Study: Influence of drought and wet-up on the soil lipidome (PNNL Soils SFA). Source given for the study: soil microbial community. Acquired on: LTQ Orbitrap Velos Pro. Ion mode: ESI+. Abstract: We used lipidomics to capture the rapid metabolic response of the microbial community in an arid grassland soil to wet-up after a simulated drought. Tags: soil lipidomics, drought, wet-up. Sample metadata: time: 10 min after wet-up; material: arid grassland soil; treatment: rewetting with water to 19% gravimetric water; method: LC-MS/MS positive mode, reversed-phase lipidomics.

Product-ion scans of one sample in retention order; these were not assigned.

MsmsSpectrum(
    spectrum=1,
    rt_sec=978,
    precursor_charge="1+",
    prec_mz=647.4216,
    ms2=[(379.3242, 44), (381.4408, 27), (382.4603, 26), (423.1860, 111), (479.2656, 443), (480.2709, 46), (535.3253, 566), (536.3480, 34), (579.4946, 37), (591.4359, 999), (592.5048, 27), (601.6540, 23), (605.6000, 53), (611.6425, 45), (628.6159, 228), (629.5621, 542), (630.3742, 28)]
)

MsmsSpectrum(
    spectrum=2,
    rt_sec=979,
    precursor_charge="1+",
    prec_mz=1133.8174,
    ms2=[(855.5428, 122), (1097.9111, 118), (1101.8284, 179), (1115.3097, 111), (1116.0392, 999)]
)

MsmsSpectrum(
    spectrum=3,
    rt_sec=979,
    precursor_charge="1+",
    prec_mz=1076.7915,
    ms2=[(478.4055, 18), (558.4134, 45), (591.4483, 53), (609.4396, 391), (627.4495, 999), (628.3237, 14), (645.4572, 40), (745.7476, 11), (763.5660, 16), (846.6425, 14), (864.7673, 10), (927.8293, 30), (945.7775, 58), (963.8447, 14), (1040.7976, 10), (1058.8561, 279)]
)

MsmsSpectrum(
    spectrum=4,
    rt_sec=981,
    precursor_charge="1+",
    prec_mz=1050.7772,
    ms2=[(478.3492, 14), (496.3983, 15), (514.4473, 12), (558.4545, 43), (591.5108, 52), (609.4429, 365), (610.3117, 15), (627.4730, 999), (628.1130, 29), (645.5571, 28), (719.6198, 13), (737.7611, 13), (901.9517, 24), (919.9116, 86), (937.7997, 12), (1032.8640, 300)]
)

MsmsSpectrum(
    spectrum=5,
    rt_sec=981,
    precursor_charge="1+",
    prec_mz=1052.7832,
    ms2=[(496.3787, 22), (497.3602, 23), (558.3900, 28), (559.5648, 60), (560.4718, 27), (591.5375, 17), (592.5926, 46), (609.5279, 182), (610.5076, 442), (611.4931, 280), (627.5048, 500), (628.4858, 999), (629.5131, 794), (646.5131, 19), (647.5245, 28), (840.6149, 17), (903.8069, 30), (921.9048, 77), (939.7363, 39), (1016.8704, 21), (1034.0316, 22), (1035.0132, 541)]
)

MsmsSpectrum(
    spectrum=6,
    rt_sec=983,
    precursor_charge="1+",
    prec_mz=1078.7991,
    ms2=[(173.1282, 414), (201.1235, 546), (296.1963, 646), (297.2020, 323), (314.2077, 534), (315.2116, 331), (397.2428, 333), (398.2483, 342), (423.4044, 445), (519.4128, 492), (520.4170, 788), (521.4182, 596), (592.3845, 472), (593.3938, 356), (605.5042, 430), (606.5126, 706), (609.3972, 607), (610.3987, 999), (611.4003, 693), (628.4084, 420), (633.5018, 435), (634.5051, 383)]
)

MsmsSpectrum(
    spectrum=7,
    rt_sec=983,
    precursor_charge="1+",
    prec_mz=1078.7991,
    ms2=[(478.2478, 16), (558.4660, 46), (559.5391, 43), (560.6232, 30), (591.6325, 37), (592.4792, 47), (593.4650, 23), (609.5052, 247), (610.4921, 450), (611.4874, 303), (627.5598, 525), (628.5127, 999), (629.4894, 701), (646.6176, 21), (647.6279, 15), (865.9117, 18), (929.8397, 51), (946.9547, 32), (947.9332, 64), (965.9411, 29), (1042.9608, 18), (1060.9147, 530)]
)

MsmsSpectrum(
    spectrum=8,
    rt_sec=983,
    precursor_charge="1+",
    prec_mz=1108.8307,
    ms2=[(609.5097, 39), (627.5742, 245), (1033.0236, 11), (1050.9032, 999), (1051.8344, 15), (1091.0646, 28)]
)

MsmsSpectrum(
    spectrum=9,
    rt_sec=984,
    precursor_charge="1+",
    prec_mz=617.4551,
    ms2=[(291.1780, 21), (353.3229, 43), (359.2278, 16), (409.2982, 47), (425.3472, 35), (475.3957, 10), (477.3968, 16), (479.4127, 11), (481.3866, 50), (493.3605, 91), (531.4716, 38), (533.4904, 49), (547.4642, 18), (549.4525, 999), (550.4035, 13), (557.4587, 13), (561.4149, 19), (571.3101, 13), (581.5410, 19), (598.8299, 16), (599.5491, 233)]
)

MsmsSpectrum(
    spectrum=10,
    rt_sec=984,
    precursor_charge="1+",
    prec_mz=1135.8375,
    ms2=[(609.5894, 26), (610.5036, 13), (627.5225, 125), (628.4785, 159), (1059.8690, 34), (1076.8970, 95), (1077.9198, 999), (1078.9016, 15), (1100.0162, 10), (1117.9579, 44)]
)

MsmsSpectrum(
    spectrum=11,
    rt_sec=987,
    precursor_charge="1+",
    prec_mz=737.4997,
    ms2=[(380.3300, 111), (411.4611, 41), (439.5116, 76), (564.5673, 27), (582.5634, 612), (595.5599, 102), (596.5566, 169), (623.6550, 30), (669.5750, 36), (677.6850, 36), (678.7649, 26), (679.5734, 184), (681.5517, 43), (691.6028, 48), (692.8100, 28), (700.7211, 45), (701.6265, 143), (704.6194, 54), (705.7030, 49), (718.6391, 497), (719.6360, 999), (720.6093, 59)]
)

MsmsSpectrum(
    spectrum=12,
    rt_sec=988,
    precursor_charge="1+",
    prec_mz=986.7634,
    ms2=[(968.1173, 402), (968.9574, 999), (969.9036, 205)]
)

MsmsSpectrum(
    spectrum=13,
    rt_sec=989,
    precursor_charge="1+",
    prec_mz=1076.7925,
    ms2=[(478.4136, 15), (496.1078, 13), (558.4031, 53), (591.6277, 38), (609.5573, 502), (627.5106, 999), (645.4803, 27), (763.6413, 20), (864.7568, 16), (876.8928, 11), (927.8322, 17), (945.8855, 69), (964.1683, 14), (1032.8636, 11), (1048.7865, 11), (1058.9229, 278), (1059.9543, 18)]
)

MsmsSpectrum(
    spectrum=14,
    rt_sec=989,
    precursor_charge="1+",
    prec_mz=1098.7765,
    ms2=[(512.3678, 11), (592.4567, 48), (606.4082, 13), (625.4654, 48), (633.5629, 11), (639.5703, 14), (643.4234, 474), (644.3380, 10), (657.5245, 116), (661.4456, 999), (662.0926, 32), (675.4691, 292), (679.5060, 19), (693.3595, 11), (804.6132, 26), (915.7997, 21), (933.8400, 50), (967.9202, 17), (985.7046, 29), (1054.8485, 28), (1062.9303, 11), (1080.8417, 333)]
)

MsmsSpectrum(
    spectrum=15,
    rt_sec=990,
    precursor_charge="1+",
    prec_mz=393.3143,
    ms2=[(199.0849, 81), (211.1186, 74), (213.1040, 36), (225.1107, 24), (227.1066, 37), (239.1523, 23), (241.1927, 24), (249.1851, 27), (251.1861, 67), (253.2198, 25), (267.1787, 296), (268.1646, 999), (269.1729, 291), (283.2215, 84), (291.3085, 47), (295.2283, 29), (297.2305, 49), (309.2406, 128), (311.2565, 23), (323.2674, 64), (335.3089, 262), (375.3665, 318)]
)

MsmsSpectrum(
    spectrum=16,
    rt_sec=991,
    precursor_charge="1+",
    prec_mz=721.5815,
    ms2=[(199.1210, 13), (227.1192, 27), (245.1336, 112), (358.2557, 73), (477.4366, 88), (495.5291, 24), (580.5705, 27), (590.5255, 138), (608.4716, 999), (609.3130, 23), (619.5162, 28), (653.3232, 11), (693.6227, 46), (702.6522, 22), (703.6179, 101)]
)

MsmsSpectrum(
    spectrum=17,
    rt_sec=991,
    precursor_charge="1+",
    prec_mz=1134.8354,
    ms2=[(609.4614, 44), (627.4855, 279), (1076.8744, 999), (1077.6859, 27), (1116.9026, 82)]
)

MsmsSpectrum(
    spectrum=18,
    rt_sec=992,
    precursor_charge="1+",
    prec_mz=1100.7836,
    ms2=[(593.4980, 74), (607.4390, 52), (625.8756, 50), (626.6446, 49), (640.5836, 65), (643.5099, 167), (644.5206, 557), (645.5495, 349), (657.5080, 120), (658.5351, 286), (659.4686, 204), (661.5308, 334), (662.4951, 901), (663.4823, 792), (675.5939, 308), (676.5181, 696), (677.5457, 575), (917.7985, 86), (935.9089, 70), (1032.8905, 48), (1064.7742, 66), (1082.8994, 999)]
)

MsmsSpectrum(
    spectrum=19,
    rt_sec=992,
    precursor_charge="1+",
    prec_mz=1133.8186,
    ms2=[(1089.9924, 104), (1097.9340, 129), (1115.9519, 999)]
)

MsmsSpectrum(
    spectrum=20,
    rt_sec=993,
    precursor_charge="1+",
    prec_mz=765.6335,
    ms2=[(167.1426, 13), (173.0917, 13), (339.2276, 12), (376.3931, 125), (393.4196, 11), (435.4303, 106), (436.4142, 265), (439.4249, 76), (465.4049, 21), (481.4357, 73), (587.5510, 26), (601.5657, 26), (605.5609, 999), (619.5757, 14), (623.5713, 229), (647.5715, 43), (665.5826, 13), (705.6139, 24), (723.6240, 228), (765.6340, 112)]
)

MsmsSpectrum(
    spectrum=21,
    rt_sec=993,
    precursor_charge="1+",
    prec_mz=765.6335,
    ms2=[(435.5182, 19), (436.4789, 19), (481.5307, 13), (605.6891, 97), (606.5925, 12), (623.6880, 16), (629.6437, 230), (647.6512, 999), (648.5572, 38), (665.6844, 637), (705.7020, 44), (707.7286, 12), (723.7050, 430), (724.5308, 11), (729.5677, 12), (747.6182, 456), (748.5614, 13)]
)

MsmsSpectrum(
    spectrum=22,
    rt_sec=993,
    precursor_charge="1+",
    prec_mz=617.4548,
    ms2=[(291.1749, 23), (353.3695, 39), (359.2994, 20), (395.3604, 13), (409.3376, 64), (413.4326, 10), (425.3690, 46), (477.4915, 19), (479.4090, 14), (481.3815, 81), (493.3649, 107), (531.5022, 40), (533.4959, 46), (547.4701, 23), (549.4363, 999), (550.1118, 28), (557.5593, 14), (561.5766, 20), (571.6544, 13), (581.5770, 22), (598.8895, 30), (599.5788, 243)]
)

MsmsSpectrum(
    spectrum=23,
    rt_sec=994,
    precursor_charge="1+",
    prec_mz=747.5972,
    ms2=[(199.1624, 12), (227.1534, 17), (245.1554, 84), (358.2774, 55), (503.4871, 99), (521.4458, 30), (606.5531, 26), (616.5839, 133), (629.6469, 18), (633.1206, 13), (634.5374, 999), (645.6324, 32), (705.7160, 28), (711.7327, 14), (719.6606, 33), (728.7443, 23), (729.6660, 106)]
)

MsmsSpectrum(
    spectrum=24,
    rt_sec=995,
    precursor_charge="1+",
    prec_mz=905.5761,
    ms2=[(567.2598, 532), (595.2539, 34), (626.2723, 484), (627.2808, 999), (905.5760, 457)]
)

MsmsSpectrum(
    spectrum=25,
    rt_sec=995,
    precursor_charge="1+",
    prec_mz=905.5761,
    ms2=[(567.3809, 261), (595.3899, 13), (626.4380, 107), (627.3893, 999), (628.3071, 52), (886.9548, 11), (887.7924, 37)]
)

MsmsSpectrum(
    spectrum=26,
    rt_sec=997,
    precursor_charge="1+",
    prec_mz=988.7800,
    ms2=[(970.9622, 999)]
)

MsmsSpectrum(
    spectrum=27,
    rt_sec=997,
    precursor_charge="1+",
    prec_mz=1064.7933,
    ms2=[(427.4209, 37), (558.5280, 33), (609.5023, 190), (623.5747, 383), (626.5108, 53), (627.4869, 983), (641.5905, 999), (642.4283, 37), (785.3386, 45), (804.6552, 53), (915.7786, 51), (928.6172, 79), (933.9336, 67), (996.6676, 62), (1004.8583, 50), (1006.9883, 78), (1018.9067, 39), (1020.9902, 39), (1029.2008, 87), (1036.9537, 41), (1046.8512, 981), (1047.8792, 145)]
)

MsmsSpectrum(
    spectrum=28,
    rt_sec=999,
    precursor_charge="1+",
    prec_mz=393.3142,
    ms2=[(109.0079, 28), (173.0343, 29), (199.0217, 78), (211.0900, 71), (213.1235, 33), (215.0738, 20), (225.1004, 21), (227.1291, 23), (241.1828, 25), (249.1195, 24), (251.0851, 74), (253.1406, 22), (267.1299, 313), (268.1284, 999), (269.1400, 247), (283.2539, 101), (291.1713, 72), (297.3147, 65), (309.1378, 156), (323.2294, 62), (335.2565, 234), (375.3340, 282)]
)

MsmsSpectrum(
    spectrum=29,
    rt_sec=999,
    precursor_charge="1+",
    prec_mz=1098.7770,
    ms2=[(409.2083, 13), (592.3320, 42), (606.4839, 15), (625.3862, 35), (629.3165, 30), (639.4129, 37), (643.4139, 478), (644.2925, 12), (647.4032, 87), (657.4083, 310), (661.3756, 999), (662.1680, 31), (675.4059, 480), (679.4375, 21), (693.4117, 16), (719.7474, 16), (820.5847, 15), (915.7572, 42), (933.8068, 50), (1062.9540, 19), (1080.1987, 29), (1080.9518, 297)]
)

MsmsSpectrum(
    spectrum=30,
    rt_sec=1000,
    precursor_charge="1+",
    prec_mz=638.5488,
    ms2=[(132.0070, 999), (146.0596, 17), (283.3395, 11), (396.4893, 11), (397.4362, 15), (497.5014, 16), (526.4099, 12), (578.4891, 13), (580.5648, 26), (581.4922, 24), (582.3958, 99), (592.6722, 11), (594.6740, 11), (601.6384, 22), (602.6367, 40), (603.6628, 12), (606.6522, 104), (609.6672, 23), (610.6523, 19), (619.6517, 178), (620.6125, 558), (621.5505, 73)]
)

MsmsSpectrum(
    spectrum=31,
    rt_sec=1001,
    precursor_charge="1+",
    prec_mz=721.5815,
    ms2=[(199.0927, 15), (227.0822, 22), (245.1211, 124), (358.2564, 77), (477.4126, 95), (495.4143, 30), (580.4323, 23), (590.5297, 132), (607.1729, 20), (608.4969, 999), (619.5776, 60), (622.5161, 18), (633.5110, 20), (653.3276, 31), (663.5475, 13), (665.3203, 12), (679.7178, 22), (685.6232, 26), (693.6437, 42), (702.7502, 69), (703.6309, 237), (704.6489, 13)]
)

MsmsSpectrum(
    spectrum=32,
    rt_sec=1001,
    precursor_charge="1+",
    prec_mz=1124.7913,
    ms2=[(544.4819, 16), (592.4849, 38), (606.4789, 51), (625.5485, 63), (639.5317, 36), (643.4338, 522), (657.4935, 382), (661.4849, 999), (662.5744, 16), (675.4693, 684), (679.6238, 32), (745.7540, 15), (864.5165, 17), (910.9177, 17), (941.9635, 28), (959.8726, 57), (1066.9032, 40), (1079.0326, 16), (1088.8005, 34), (1096.8721, 17), (1105.9358, 22), (1106.9194, 476)]
)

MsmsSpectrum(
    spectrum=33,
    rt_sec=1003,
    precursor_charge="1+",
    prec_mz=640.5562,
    ms2=[(132.0576, 794), (133.0244, 280), (134.0799, 78), (146.1153, 24), (283.2559, 21), (324.4020, 41), (352.2818, 45), (359.3306, 24), (368.2895, 23), (412.3089, 21), (419.1268, 26), (498.9199, 25), (572.4949, 28), (584.5093, 20), (594.8358, 29), (598.5300, 21), (604.6358, 72), (612.6071, 80), (621.8238, 164), (622.6286, 999), (623.4934, 23), (631.2822, 23)]
)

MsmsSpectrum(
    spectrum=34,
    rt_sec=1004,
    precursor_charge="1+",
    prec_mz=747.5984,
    ms2=[(199.1401, 10), (227.1093, 19), (245.1660, 96), (358.3138, 68), (409.3740, 10), (475.5537, 15), (503.4630, 101), (521.3975, 30), (606.5460, 29), (616.5593, 126), (632.9647, 10), (634.5466, 999), (645.6845, 11), (659.7589, 17), (705.7261, 17), (711.7320, 19), (719.6598, 31), (728.6281, 22), (729.6637, 139)]
)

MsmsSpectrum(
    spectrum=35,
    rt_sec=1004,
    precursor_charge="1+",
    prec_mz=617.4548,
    ms2=[(177.0335, 16), (275.1505, 14), (291.1715, 41), (353.4182, 26), (359.2215, 26), (409.2840, 127), (415.4064, 15), (425.2915, 81), (477.4099, 20), (479.3966, 20), (481.3736, 142), (493.3507, 146), (531.5347, 23), (533.4299, 51), (543.4297, 14), (547.4077, 33), (549.4371, 999), (561.5098, 23), (571.6571, 14), (581.5837, 31), (598.8503, 29), (599.5575, 315)]
)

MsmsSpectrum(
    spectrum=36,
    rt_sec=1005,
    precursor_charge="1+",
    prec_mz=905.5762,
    ms2=[(567.2599, 503), (595.2534, 28), (626.2725, 481), (627.2810, 999), (905.5757, 454)]
)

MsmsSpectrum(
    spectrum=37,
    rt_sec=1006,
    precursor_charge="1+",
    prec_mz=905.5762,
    ms2=[(567.3336, 244), (595.4492, 13), (626.3628, 107), (627.3347, 999), (628.2701, 25), (886.7305, 17), (887.7007, 83)]
)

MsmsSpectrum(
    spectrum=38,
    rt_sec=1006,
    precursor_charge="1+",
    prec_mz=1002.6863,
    ms2=[(91.1187, 640), (107.0845, 657), (123.9154, 601), (132.8841, 785), (140.8544, 551), (143.0709, 982), (292.3544, 630), (586.3182, 863), (599.8684, 562), (662.4944, 668), (670.7380, 580), (699.5436, 671), (759.4986, 779), (891.2080, 659), (951.1386, 590), (984.7213, 999)]
)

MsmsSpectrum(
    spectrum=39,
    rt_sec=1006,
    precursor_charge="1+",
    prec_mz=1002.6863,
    ms2=[(278.0618, 105), (708.9833, 26), (724.4165, 31), (725.5065, 42), (838.6129, 31), (856.6390, 122), (916.7570, 43), (926.8323, 30), (933.6945, 25), (934.6688, 54), (939.4495, 26), (942.8220, 29), (944.6511, 113), (958.8340, 53), (966.8668, 170), (967.7910, 84), (971.0469, 37), (973.9514, 27), (975.1667, 28), (983.8958, 213), (984.8614, 999), (985.8693, 159)]
)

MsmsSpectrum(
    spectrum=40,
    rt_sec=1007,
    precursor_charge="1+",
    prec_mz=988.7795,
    ms2=[(111.0438, 5), (115.0751, 5), (143.0701, 21), (177.0544, 9), (988.7775, 999)]
)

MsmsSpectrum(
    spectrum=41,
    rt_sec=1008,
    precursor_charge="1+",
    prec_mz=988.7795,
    ms2=[(970.9504, 999)]
)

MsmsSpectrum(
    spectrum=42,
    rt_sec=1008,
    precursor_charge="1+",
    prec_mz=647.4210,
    ms2=[(423.1723, 12), (479.2342, 132), (480.2371, 10), (535.2968, 805), (536.3003, 75), (591.3598, 999), (592.3633, 106), (647.4219, 579)]
)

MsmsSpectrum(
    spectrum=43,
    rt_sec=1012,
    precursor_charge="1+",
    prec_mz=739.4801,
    ms2=[(184.0196, 48), (380.3303, 67), (381.3966, 50), (411.4659, 49), (473.3531, 36), (583.5403, 149), (584.5974, 75), (647.6378, 147), (663.6566, 43), (680.6766, 72), (681.7377, 414), (693.6459, 52), (694.7986, 39), (702.6473, 99), (703.6519, 174), (704.6885, 53), (706.7141, 50), (707.6467, 39), (711.5762, 32), (720.7531, 667), (721.6754, 999), (722.6294, 86)]
)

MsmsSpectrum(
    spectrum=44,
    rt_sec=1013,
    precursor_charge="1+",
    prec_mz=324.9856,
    ms2=[(111.1143, 53), (119.0899, 42), (120.9801, 35), (149.1562, 79), (161.1648, 54), (175.2103, 40), (203.2383, 90), (204.9582, 51), (227.2319, 57), (233.2841, 37), (255.1168, 35), (264.1850, 43), (265.3019, 89), (269.2665, 115), (281.2453, 44), (283.2241, 51), (289.2876, 148), (297.1284, 46), (306.1711, 109), (307.2056, 999), (307.8545, 59), (309.2291, 54)]
)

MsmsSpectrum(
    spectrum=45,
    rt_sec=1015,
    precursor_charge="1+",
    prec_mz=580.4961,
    ms2=[(95.0850, 31), (97.1009, 30), (99.1165, 18), (109.1009, 21), (120.9952, 186), (121.1003, 17), (123.1163, 25), (139.0058, 999), (157.0162, 600), (267.2677, 157), (281.2470, 40), (282.2783, 17), (284.2946, 20), (296.2537, 15), (310.3098, 20), (324.2894, 150), (338.3060, 16), (342.3015, 17), (537.4672, 18), (543.4979, 15), (544.5078, 18), (562.5085, 106)]
)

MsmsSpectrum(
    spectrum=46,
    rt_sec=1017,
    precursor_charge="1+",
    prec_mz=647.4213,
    ms2=[(479.2337, 79), (535.2961, 605), (591.3590, 999), (647.4211, 826)]
)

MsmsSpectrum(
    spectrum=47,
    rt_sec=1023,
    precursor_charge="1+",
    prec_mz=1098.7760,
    ms2=[(550.4718, 14), (592.3940, 41), (597.5527, 15), (615.5760, 120), (625.4947, 83), (629.5652, 16), (633.4647, 127), (643.4925, 513), (647.5343, 16), (651.5765, 11), (661.4452, 999), (662.2737, 32), (679.5541, 27), (915.9706, 14), (933.8350, 47), (951.8473, 14), (1062.9501, 10), (1070.8757, 10), (1080.9012, 282), (1081.7654, 10)]
)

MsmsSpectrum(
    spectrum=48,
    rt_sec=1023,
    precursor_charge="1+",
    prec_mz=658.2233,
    ms2=[(163.0602, 64), (164.0594, 11), (165.0567, 12), (237.0787, 999), (238.0793, 286), (239.0754, 411), (311.0975, 49), (312.0984, 23), (313.0943, 40)]
)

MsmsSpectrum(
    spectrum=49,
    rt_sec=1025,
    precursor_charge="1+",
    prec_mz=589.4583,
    ms2=[(149.1319, 42), (177.1194, 55), (179.1465, 173), (237.2098, 34), (251.2158, 54), (265.2149, 80), (277.1349, 436), (295.1818, 112), (321.3120, 42), (375.2282, 215), (385.1623, 325), (515.6190, 55), (520.4712, 36), (531.4108, 253), (533.2488, 100), (542.5999, 29), (543.5027, 39), (552.8717, 40), (553.5071, 89), (570.5251, 525), (571.5314, 999), (572.5514, 79)]
)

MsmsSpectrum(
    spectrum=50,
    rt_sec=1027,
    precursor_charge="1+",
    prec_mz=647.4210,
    ms2=[(191.1159, 10), (506.5547, 17), (535.3935, 126), (591.4529, 999), (592.3908, 12), (605.6524, 21), (611.5284, 11), (628.7457, 27), (629.6208, 85)]
)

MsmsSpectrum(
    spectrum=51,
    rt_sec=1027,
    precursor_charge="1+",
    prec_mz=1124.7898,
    ms2=[(592.4068, 42), (625.4476, 47), (643.4673, 500), (657.5332, 49), (661.4756, 999), (662.3713, 19), (675.4474, 110), (679.5652, 17), (941.8397, 18), (959.7744, 40), (1066.8804, 14), (1089.0176, 17), (1106.8945, 246)]
)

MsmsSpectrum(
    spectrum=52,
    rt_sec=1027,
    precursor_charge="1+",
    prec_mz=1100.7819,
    ms2=[(593.4662, 53), (616.5561, 48), (626.4720, 70), (627.4352, 43), (634.5519, 56), (643.4857, 221), (644.4851, 587), (645.4551, 335), (661.4759, 434), (662.4662, 999), (663.4893, 795), (680.5160, 36), (854.8462, 38), (935.0607, 39), (935.9324, 78), (962.7652, 39), (987.9799, 37), (1032.8164, 76), (1040.7660, 44), (1056.8303, 58), (1064.9281, 53), (1082.8910, 742)]
)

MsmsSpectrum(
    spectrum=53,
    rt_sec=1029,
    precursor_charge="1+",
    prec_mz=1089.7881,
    ms2=[(765.4525, 13), (779.9053, 31), (811.4366, 16), (846.8162, 12), (921.5803, 10), (945.6699, 18), (995.7357, 11), (1020.9103, 16), (1029.8749, 24), (1035.8185, 38), (1053.8939, 427), (1057.7742, 37), (1062.1196, 16), (1071.9235, 999), (1072.8713, 17)]
)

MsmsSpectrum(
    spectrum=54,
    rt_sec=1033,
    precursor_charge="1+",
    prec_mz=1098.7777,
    ms2=[(478.2424, 13), (592.4800, 43), (615.5336, 23), (625.4417, 57), (629.5073, 28), (633.4089, 40), (643.4326, 474), (647.5576, 81), (661.4607, 999), (662.5074, 14), (679.5154, 17), (751.8069, 11), (915.8822, 26), (933.9366, 33), (951.8735, 16), (1080.8860, 270)]
)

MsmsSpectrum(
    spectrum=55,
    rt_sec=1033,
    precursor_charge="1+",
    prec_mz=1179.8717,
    ms2=[(439.5315, 53), (901.7881, 75), (910.7053, 73), (911.5602, 56), (915.2911, 60), (1034.5210, 129), (1035.6066, 102), (1041.9332, 68), (1067.8793, 59), (1103.9468, 96), (1111.7880, 87), (1122.9288, 56), (1135.9103, 73), (1143.3782, 57), (1144.0557, 99), (1147.8955, 123), (1161.8873, 999)]
)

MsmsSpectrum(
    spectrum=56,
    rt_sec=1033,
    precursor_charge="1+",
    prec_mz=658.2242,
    ms2=[(163.0604, 78), (237.0789, 999), (238.0796, 302), (239.0756, 404), (266.2830, 10), (311.0974, 57), (312.0999, 21), (313.0953, 43), (351.3224, 13)]
)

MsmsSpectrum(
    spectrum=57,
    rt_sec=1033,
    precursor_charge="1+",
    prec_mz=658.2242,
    ms2=[(237.1300, 109), (238.1133, 41), (239.0972, 64), (311.2022, 14), (313.1122, 12), (340.2801, 12), (373.2924, 15), (447.1913, 24), (517.5571, 19), (602.3998, 12), (607.5861, 21), (608.6061, 111), (609.2427, 999), (622.6491, 16), (630.7057, 13), (639.6449, 129), (640.6491, 183), (641.5449, 13)]
)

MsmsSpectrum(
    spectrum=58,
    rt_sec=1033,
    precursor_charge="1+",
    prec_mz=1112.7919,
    ms2=[(592.4923, 66), (625.5169, 50), (639.5849, 16), (643.4767, 495), (644.1838, 13), (657.5309, 120), (661.4763, 999), (662.4453, 18), (675.4844, 284), (679.5468, 23), (693.5378, 15), (766.7878, 62), (898.7226, 32), (929.9628, 23), (947.8512, 42), (965.8915, 15), (1044.8887, 21), (1069.0015, 21), (1080.8910, 26), (1085.0601, 15), (1094.9480, 327), (1095.8275, 29)]
)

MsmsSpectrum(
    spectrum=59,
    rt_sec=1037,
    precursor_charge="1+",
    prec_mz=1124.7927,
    ms2=[(107.1001, 60), (111.1096, 63), (173.1278, 101), (184.1627, 52), (194.0524, 59), (227.2648, 62), (296.1940, 86), (373.3425, 59), (505.9983, 60), (521.2408, 65), (553.6276, 67), (590.7625, 57), (596.8164, 60), (603.2996, 52), (618.5223, 112), (656.8340, 63), (681.4731, 61), (766.8900, 63), (784.8322, 65), (796.3282, 61), (827.0314, 61), (1124.7939, 999)]
)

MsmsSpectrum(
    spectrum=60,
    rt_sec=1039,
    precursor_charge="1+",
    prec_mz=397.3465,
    ms2=[(95.1152, 224), (97.1084, 310), (109.1345, 360), (111.0994, 222), (121.0357, 731), (135.0519, 342), (137.1351, 163), (147.0831, 173), (161.1493, 167), (165.2011, 295), (179.1324, 262), (229.2396, 173), (231.2115, 172), (257.1651, 382), (271.2210, 335), (275.2693, 380), (299.2615, 271), (313.3413, 752), (323.3581, 299), (327.3202, 300), (341.3340, 999), (379.3719, 833)]
)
